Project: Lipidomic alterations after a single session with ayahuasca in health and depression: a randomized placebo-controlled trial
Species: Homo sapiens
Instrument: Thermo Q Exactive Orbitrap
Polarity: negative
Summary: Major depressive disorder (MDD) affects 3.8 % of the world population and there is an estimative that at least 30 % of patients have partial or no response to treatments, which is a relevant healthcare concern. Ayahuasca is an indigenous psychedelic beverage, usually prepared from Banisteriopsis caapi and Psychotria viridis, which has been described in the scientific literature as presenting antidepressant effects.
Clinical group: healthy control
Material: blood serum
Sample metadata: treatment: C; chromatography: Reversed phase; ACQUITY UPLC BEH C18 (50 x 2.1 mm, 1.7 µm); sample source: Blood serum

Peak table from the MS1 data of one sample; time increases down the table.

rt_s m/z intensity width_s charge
58 403.083 8.4e4 4 -
59 221.067 4.7e5 7 -
59 195.087 3.2e5 5 -
59 597.255 2.3e5 5 -
59 418.967 2.1e5 19 -
59 201.035 1.1e5 5 -
59 206.010 1.1e5 4 -
59 208.985 8.2e4 4 -
60 181.072 4.2e5 5 -
60 277.181 3.4e5 5 -
60 209.067 1.2e5 8 -
60 333.156 1.2e5 11 -
60 440.949 1.0e5 25 -
60 467.192 4.7e5 5 1
60 135.031 3.1e5 4 -
60 217.048 2.9e5 7 -
60 407.171 2.3e5 5 -
60 169.123 1.7e5 14 -
60 563.271 1.3e5 3 -
60 219.045 1.0e5 4 -
60 319.140 9.0e4 8 -
61 666.059 2.2e5 6 1
61 136.017 2.1e5 8 -
61 241.108 2.0e5 11 -
61 238.093 1.4e5 4 -
61 283.119 1.4e5 6 -
61 311.223 1.2e5 15 -
61 415.887 8.9e4 45 -
61 371.170 8.5e4 19 -
61 244.066 8.1e4 8 -
62 141.012 4.1e5 25 -
62 433.208 2.3e5 6 -
62 140.974 1.5e5 5 -
62 241.181 1.1e5 18 -
62 379.156 9.7e4 4 -
63 309.174 2.0e5 5 -
63 299.150 1.2e5 25 -
63 898.578 9.2e4 32 -
63 301.129 9.1e4 6 -
63 449.255 8.8e4 4 -
63 357.155 5.1e5 5 1
63 135.045 3.8e5 7 -
63 335.223 2.3e5 10 1
63 262.070 1.5e5 7 -
63 511.350 1.2e5 5 -
63 415.197 9.9e4 10 -
63 545.260 9.6e4 4 -
63 300.912 8.1e4 55 -
64 333.111 3.9e5 5 1
64 487.306 2.6e5 5 1
64 478.934 1.9e5 28 -
64 360.130 9.7e4 3 -
64 375.166 8.4e4 22 -
65 514.325 3.6e5 5 1
65 313.181 1.7e5 5 -
65 183.139 1.4e5 6 -
65 534.820 9.7e4 32 -
65 407.145 8.0e4 4 -
65 184.098 8.0e4 4 -
66 146.025 4.0e5 7 -
66 421.223 3.6e5 5 1
66 393.172 2.3e5 6 -
66 112.052 2.3e5 5 -
66 144.045 2.0e5 11 -
66 424.198 1.9e5 5 -
66 842.591 8.9e4 62 -
66 396.146 2.2e5 5 -
67 285.086 3.0e5 7 -
67 315.196 2.7e5 7 -
67 149.061 1.6e5 7 -
67 165.041 1.4e5 7 -
67 294.094 1.2e5 10 -
68 147.045 9.1e4 11 -
68 257.052 8.5e4 10 -
69 144.028 1.9e5 16 -
69 158.061 1.2e5 7 -
69 249.049 1.1e5 8 -
69 234.976 1.1e5 62 -
69 156.952 8.3e4 62 -
69 246.075 3.3e5 7 -
69 146.972 1.1e5 14 -
69 237.950 9.7e4 35 -
69 226.075 9.4e4 6 -
69 285.207 9.4e4 21 -
69 188.046 8.5e4 8 -
70 198.075 5.0e5 8 -
70 150.002 4.3e5 7 -
70 170.043 2.3e5 7 -
70 271.228 1.4e5 13 -
70 212.065 1.2e5 4 -
70 391.286 9.4e4 5 -
70 654.808 8.5e4 60 -
70 199.053 8.0e4 31 -
71 278.001 2.7e5 50 -
71 307.993 1.9e5 49 -
71 293.212 1.3e5 7 -
71 215.065 8.8e4 8 -
71 174.088 8.1e4 7 -
72 140.972 1.9e5 19 -
72 378.157 8.0e4 6 -
72 131.083 8.0e4 6 -
72 196.059 2.6e5 4 -
72 319.228 1.8e5 5 -
72 496.890 1.4e5 30 -
72 295.228 1.3e5 10 -
72 172.950 8.6e4 24 -
73 230.039 4.8e5 11 -
73 275.026 1.9e5 69 -
73 127.051 1.7e5 7 -
73 128.035 1.1e5 13 -
73 334.993 9.0e4 19 -
74 227.065 3.7e5 10 -
74 407.187 2.2e5 7 1
74 197.155 2.0e5 5 -
74 203.020 1.7e5 11 -
74 189.013 1.6e5 10 -
74 385.970 1.2e5 50 -
74 156.028 9.5e4 7 -
75 315.927 3.1e5 64 -
75 410.162 2.1e5 7 1
75 818.583 1.1e5 65 -
76 140.974 1.6e5 5 -
76 118.051 1.3e5 18 -
77 141.063 1.6e5 9 -
77 246.994 9.7e4 50 -
77 132.868 9.0e4 49 -
77 104.035 8.4e4 12 -
77 274.972 3.5e5 64 -
78 141.011 3.7e5 25 -
78 257.155 3.1e5 5 -
78 131.046 8.2e4 12 -
78 130.992 8.0e4 19 -
79 755.072 2.9e5 5 1
79 223.170 1.7e5 5 -
79 375.894 1.7e5 63 -
79 146.960 1.1e5 13 -
79 122.033 9.4e4 39 -
80 337.205 1.2e5 4 -
80 293.945 8.2e4 26 -
80 736.138 2.1e5 5 1
81 223.029 8.2e4 13 -
82 144.028 1.7e5 34 -
82 211.170 9.7e4 5 -
83 421.203 1.3e5 10 -
83 430.861 1.3e5 13 -
83 223.134 8.6e4 8 -
83 203.028 1.4e5 17 -
83 561.151 8.3e4 4 -
84 320.997 2.5e5 20 -
84 270.935 2.2e5 16 -
84 238.994 1.7e5 16 -
84 424.178 1.6e5 7 -
84 142.975 1.3e5 22 -
84 403.000 1.3e5 11 -
84 317.212 1.3e5 8 -
85 412.905 1.7e5 17 -
85 330.902 1.6e5 27 -
85 352.938 1.4e5 14 -
86 625.164 2.3e5 5 1
86 434.886 9.8e4 18 -
86 459.203 8.7e4 15 -
86 281.174 1.4e5 4 -
86 147.963 1.3e5 53 -
86 162.940 1.2e5 6 -
86 408.879 8.7e4 13 -
87 249.186 1.3e5 5 -
87 220.996 1.1e5 65 -
88 355.978 3.8e5 50 -
88 689.177 3.8e5 5 1
88 692.151 8.0e4 3 -
89 148.970 2.4e5 52 -
89 354.265 1.5e5 5 -
89 141.062 1.6e5 9 -
89 352.949 1.2e5 63 -
90 753.189 2.4e5 6 1
92 413.197 1.1e5 7 -
92 171.020 9.7e4 16 -
92 817.202 1.7e5 6 1
93 469.140 3.6e5 5 1
93 211.134 1.7e5 16 -
93 987.092 1.5e5 5 1
93 431.184 1.4e5 4 -
93 499.172 1.0e5 4 -
94 141.012 3.3e5 9 -
94 125.900 1.1e5 7 -
94 172.950 9.0e4 11 -
95 234.103 2.7e5 5 -
95 494.828 8.4e4 46 -
97 256.919 9.8e4 22 -
97 467.374 9.9e4 8 -
98 146.972 1.1e5 6 -
98 314.873 9.6e4 24 -
99 209.969 3.6e5 51 -
99 372.866 1.1e5 53 -
99 190.895 9.4e4 29 -
99 689.176 8.1e4 8 -
100 141.012 3.0e5 10 -
100 275.202 8.6e4 4 -
100 270.899 9.4e4 28 -
101 146.959 1.1e5 7 -
